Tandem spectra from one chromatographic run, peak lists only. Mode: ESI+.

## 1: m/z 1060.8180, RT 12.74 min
95.0856:5 133.0845:9 151.1468:4 245.2262:10 263.2359:18 264.2405:8 307.2633:100 308.2648:25 309.2751:13 321.2423:5 351.2870:5 613.4214:4 914.6743:4 919.5963:12 920.5981:9 963.6236:5 964.6224:4 1057.7050:7 1058.0616:9 1058.3895:15 1058.7294:10 1059.0494:5

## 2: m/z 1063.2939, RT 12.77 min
109.1017:4 133.0858:5 175.1472:5 245.2261:11 246.2290:4 263.2381:15 264.2393:7 307.2625:76 308.2668:23 309.2762:5 613.4273:6 613.9288:5 914.1747:4 919.5917:12 920.6011:8 963.6301:6 1059.4009:4 1059.7352:6 1060.7704:6 1061.2771:5 1061.7771:6 1063.2909:100

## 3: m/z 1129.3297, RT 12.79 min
109.1004:5 133.0843:5 137.1341:4 207.1754:3 239.1492:3 245.2271:9 263.2351:21 264.2366:5 281.2478:4 282.2529:3 307.2629:88 308.2662:20 309.2747:7 1051.6683:12 1052.6749:6 1127.3057:3 1127.7938:6 1129.3286:100

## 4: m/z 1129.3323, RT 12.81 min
109.1030:3 111.1167:3 133.0873:4 149.1348:3 151.1102:4 239.1494:5 245.2265:9 263.2376:18 264.2412:5 281.2499:4 307.2623:94 308.2668:25 309.2747:5 325.2749:3 875.5724:4 919.5945:4 1051.6681:16 1052.6749:9 1095.6875:3 1126.8032:5 1127.8114:3 1129.3284:100

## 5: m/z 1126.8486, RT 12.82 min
133.0895:6 161.1337:4 165.1654:3 177.1120:4 185.1517:3 245.2261:12 263.2357:23 264.2395:4 281.2458:6 307.2613:100 308.2679:19 333.2784:3 679.4782:4 1051.6760:12 1052.6716:6 1123.1108:3 1123.4216:5

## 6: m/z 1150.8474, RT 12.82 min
97.1016:4 133.0852:10 179.1427:4 245.2251:10 263.2360:20 264.2437:4 281.2462:6 283.2655:4 307.2630:100 308.2657:23 309.2756:8 319.2218:3 333.2794:5 875.5676:4 919.5978:5 1095.6970:10 1096.6936:8 1147.7942:4 1148.3585:4 1148.8236:4 1149.3279:3 1150.8420:83

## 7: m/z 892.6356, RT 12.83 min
133.0865:7 144.0751:7 239.1488:5 245.2292:9 263.2370:11 307.2625:100 308.2653:28 309.2675:6 472.7557:6 581.3550:6 613.3345:7 625.3851:6 657.3664:10 747.7034:8 748.7069:8 769.6761:6 788.0195:7 788.5172:5 789.4413:7 877.4933:5 892.6342:91

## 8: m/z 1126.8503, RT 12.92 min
133.0858:5 245.2253:13 263.2370:18 264.2407:5 281.2462:8 307.2635:100 308.2648:19 309.2742:7 341.2312:3 351.2880:3 679.4558:3 679.9593:3 1051.6693:13 1052.6750:9 1053.6763:4 1096.6954:4 1123.4346:4

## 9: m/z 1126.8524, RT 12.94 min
133.0860:5 245.2275:10 263.2372:18 264.2385:4 281.2481:7 307.2631:100 308.2657:20 309.2766:4 1051.6771:13 1052.6746:8 1053.6722:3 1122.7729:3 1123.4299:3

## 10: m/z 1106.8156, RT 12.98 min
133.0862:8 149.1324:4 245.2213:6 263.2370:16 283.1759:3 307.2633:100 308.2663:22 309.2763:7 919.6061:3 963.6181:7 964.6262:3 1102.4061:4 1103.0883:9 1103.4290:5 1103.7681:4 1104.0995:4 1104.7979:3 1105.3002:7 1106.8143:54

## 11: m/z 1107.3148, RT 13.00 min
133.0863:6 151.0957:3 167.1429:3 177.1105:5 193.1602:4 245.2260:12 263.2346:18 281.2466:5 307.2628:100 308.2655:25 309.2747:3 351.2885:3 963.6281:11 964.6255:5 1007.6492:3 1103.0826:3 1103.4240:6 1103.7710:4 1104.7633:5 1105.2905:7 1105.8062:8 1107.3191:74

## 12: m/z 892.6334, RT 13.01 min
123.1200:6 133.0850:11 147.1141:5 166.0896:8 177.1135:13 245.2269:8 263.2336:10 307.2630:100 308.2669:31 309.2700:4 613.3370:6 657.3683:6 701.3910:5 747.7096:6 748.7038:5 769.6701:8 770.7012:5 787.5197:5 788.0145:4 788.5170:6 873.7260:5 892.6368:91

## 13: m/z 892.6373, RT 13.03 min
133.0848:7 144.0796:8 175.0986:4 245.2249:8 263.2365:14 264.2414:4 307.2622:100 308.2669:22 309.2739:8 351.2879:4 482.4138:4 581.8668:3 585.4818:4 657.3600:6 745.4189:4 747.7166:4 769.6861:7 787.5177:6 788.0138:4 789.4528:4 821.6190:3 892.6383:75

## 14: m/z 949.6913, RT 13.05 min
89.0589:4 133.0860:8 177.1121:5 195.1247:3 263.2358:15 264.2369:3 307.2638:100 308.2659:18 309.2756:12 351.2904:3 945.6862:3 945.9949:4 946.3364:10 946.6609:16 946.9918:14 947.3278:9 947.6310:4 947.6765:5 947.9987:4 949.6954:37

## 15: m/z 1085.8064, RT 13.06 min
89.0594:4 133.0845:12 177.1117:7 195.1222:11 239.1495:6 245.2272:13 263.2369:13 264.2409:4 283.1745:5 307.2630:100 308.2687:22 309.2757:9 311.2941:5 831.5468:4 875.5673:6 1082.3268:4 1082.7477:8 1083.0753:5 1083.2728:8 1083.7571:8 1084.2744:4 1085.8074:42

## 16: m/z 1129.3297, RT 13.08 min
133.0856:6 245.2265:11 263.2378:17 264.2409:5 281.2479:6 307.2626:98 308.2652:19 309.2749:4 679.4659:3 679.9716:3 919.5955:3 1051.6660:14 1052.6801:10 1053.6744:4 1095.7021:3 1127.7773:3 1129.3302:100

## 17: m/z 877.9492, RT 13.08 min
123.1165:4 133.0847:9 144.0759:5 165.0917:9 166.0925:4 177.1104:4 245.2244:7 263.2327:7 307.2625:100 308.2666:24 309.2733:6 451.3574:7 603.3723:6 613.3385:4 625.3824:5 657.3639:6 745.4213:6 765.5016:7 766.0022:5 789.4476:5 874.7394:5 877.9521:66

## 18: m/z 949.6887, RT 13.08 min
89.0620:5 133.0867:8 135.1160:4 177.1120:6 245.2260:6 263.2392:14 283.1715:3 307.2621:100 308.2647:25 309.2773:20 310.2846:4 945.6592:3 945.9810:5 946.3256:11 946.6559:19 946.9897:17 947.3268:14 947.6578:7 948.0103:4 949.6898:28

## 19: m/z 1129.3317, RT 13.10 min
245.2250:10 263.2369:21 264.2385:4 281.2462:4 307.2628:100 308.2663:21 309.2778:7 1051.6775:17 1052.6766:9 1053.6758:3 1126.7726:4 1127.1038:3 1129.3304:99

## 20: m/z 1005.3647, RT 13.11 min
89.0611:8 109.1023:3 133.0861:13 177.1127:5 245.2252:10 263.2382:15 264.2422:3 283.2663:4 307.2630:100 308.2661:21 309.2761:10 333.2787:4 481.2636:3 816.4959:4 816.9897:4 839.0055:3 1002.6847:4 1003.6714:4 1003.7308:7 1005.3587:31

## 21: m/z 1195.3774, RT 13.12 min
89.0605:4 133.0859:12 135.1162:3 177.1095:4 195.1217:3 239.1478:5 245.2255:7 263.2363:18 264.2413:4 281.2469:6 283.1748:3 307.2616:100 308.2657:25 309.2758:7 1095.7035:5 1139.7351:5 1191.8041:5 1192.3899:4 1192.8210:4 1195.3683:99

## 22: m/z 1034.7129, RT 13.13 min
89.0596:6 133.0862:15 151.0943:3 177.1135:6 195.1220:5 245.2245:9 263.2390:13 264.2414:3 283.2599:5 307.2635:100 308.2675:19 309.2784:11 437.2318:4 525.2875:4 569.3146:4 860.5161:4 861.0179:3 1023.1498:4 1031.6782:6 1031.9290:4 1033.0259:6 1034.7119:39

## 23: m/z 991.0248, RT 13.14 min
89.0607:5 109.1018:5 133.0844:14 177.1104:9 195.1216:4 245.2249:7 263.2343:15 283.2634:5 307.2632:100 308.2672:20 309.2776:16 481.2632:6 657.3694:4 701.3877:4 794.9806:4 987.6458:7 987.9096:4 988.1561:5 988.6521:5 988.9875:5 989.3276:4 991.0199:45

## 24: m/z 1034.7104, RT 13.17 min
89.0600:4 133.0857:16 158.9636:6 177.1124:5 195.1206:4 226.9514:21 245.2244:8 263.2360:14 283.1768:5 307.2629:100 308.2668:19 309.2757:19 310.2837:5 362.9221:6 420.8854:6 430.9135:5 437.2335:4 459.2525:4 481.2533:4 556.8536:4 569.3157:5 1034.7018:15

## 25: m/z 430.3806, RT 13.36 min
136.0871:5 137.0951:3 164.0845:36 165.0910:100 166.0937:8 191.1103:3 205.1232:10 430.3805:34

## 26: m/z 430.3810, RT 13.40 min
136.0905:3 164.0832:25 165.0915:100 166.0960:13 205.1205:10 430.3804:32

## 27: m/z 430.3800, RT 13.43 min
136.0895:4 137.0949:7 149.0968:4 164.0831:24 165.0908:100 166.0951:10 202.1083:3 205.1223:8 430.3804:24

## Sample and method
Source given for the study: food metagenome
Acquired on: maXis
Sample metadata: material: beverage; extract: ethanol-water (9:1); food category: beverage_nonalcoholic; method: C18 reverse phase UHPLC, ESI positive, Bruker maXis impact HD; setting: liquid
Dataset: GFOP - Food - Beverage - Data set 1
